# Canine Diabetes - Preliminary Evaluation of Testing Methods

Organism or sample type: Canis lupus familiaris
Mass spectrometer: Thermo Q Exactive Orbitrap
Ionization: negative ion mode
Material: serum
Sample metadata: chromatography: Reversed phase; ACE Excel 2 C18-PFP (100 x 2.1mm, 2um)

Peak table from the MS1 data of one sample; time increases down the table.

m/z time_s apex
230.114 471 3.3e4
189.030 471 2.9e4
234.974 472 1.5e5
183.066 473 1.1e5
226.070 473 6.7e4
231.954 474 1.0e5
169.051 474 4.7e4
125.061 474 4.1e4
229.018 474 3.1e4
190.051 474 2.9e4
137.024 475 4.5e5
297.061 475 3.4e5
341.088 475 2.9e5
243.171 475 1.3e5
282.989 476 2.9e5
171.066 476 6.3e4
344.960 476 5.5e4
245.012 477 7.5e4
231.033 477 4.8e4
248.096 478 2.4e5
230.997 478 1.1e5
136.040 478 5.9e4
349.069 478 4.0e4
359.098 478 3.6e4
261.088 479 3.7e5
222.026 479 2.3e5
261.029 479 1.3e5
189.030 479 1.1e5
377.146 479 1.0e5
267.046 479 4.8e4
178.018 479 2.8e4
227.997 480 3.6e4
319.076 480 3.0e4
297.061 481 3.6e5
218.997 481 2.1e5
224.002 481 7.4e4
187.007 481 5.9e4
215.092 481 4.9e4
175.025 481 4.0e4
160.842 482 4.1e5
162.839 482 3.7e5
181.051 482 1.5e5
273.091 482 1.5e5
358.975 482 1.2e5
364.992 482 6.3e4
240.085 482 1.8e5
371.098 482 1.8e5
226.087 482 1.2e5
130.087 482 7.5e4
160.041 484 5.8e4
230.997 485 1.7e5
167.039 485 7.5e4
288.040 485 4.7e4
203.083 485 4.6e4
226.070 486 2.1e5
345.040 486 2.1e5
203.002 486 1.6e5
351.057 486 1.6e5
261.088 486 1.0e5
164.102 486 8.1e4
253.056 486 7.1e4
239.056 486 4.4e4
204.088 486 3.1e4
171.066 487 1.0e5
180.067 487 9.4e4
127.076 487 8.9e4
291.018 487 7.0e4
92.928 487 6.5e4
203.093 487 5.4e4
240.985 487 3.5e4
440.251 488 1.6e5
153.019 488 5.2e4
242.997 489 1.1e5
201.113 489 8.9e4
135.045 489 7.3e4
94.925 489 4.3e4
306.102 490 1.4e5
233.007 490 5.0e4
277.002 490 3.7e4
196.061 490 3.6e4
226.928 490 3.4e4
745.842 491 1.4e5
185.028 491 1.3e5
175.025 491 6.3e4
321.155 491 5.1e4
154.899 492 4.5e4
936.966 492 4.1e4
300.902 492 3.7e4
298.905 493 2.5e5
296.907 493 2.4e5
350.128 493 3.5e4
130.087 494 4.5e5
273.007 494 3.6e5
302.056 494 2.3e5
230.056 494 1.9e5
308.073 494 1.3e5
208.075 494 1.2e5
367.008 494 4.8e4
254.101 494 3.9e4
279.990 495 2.0e5
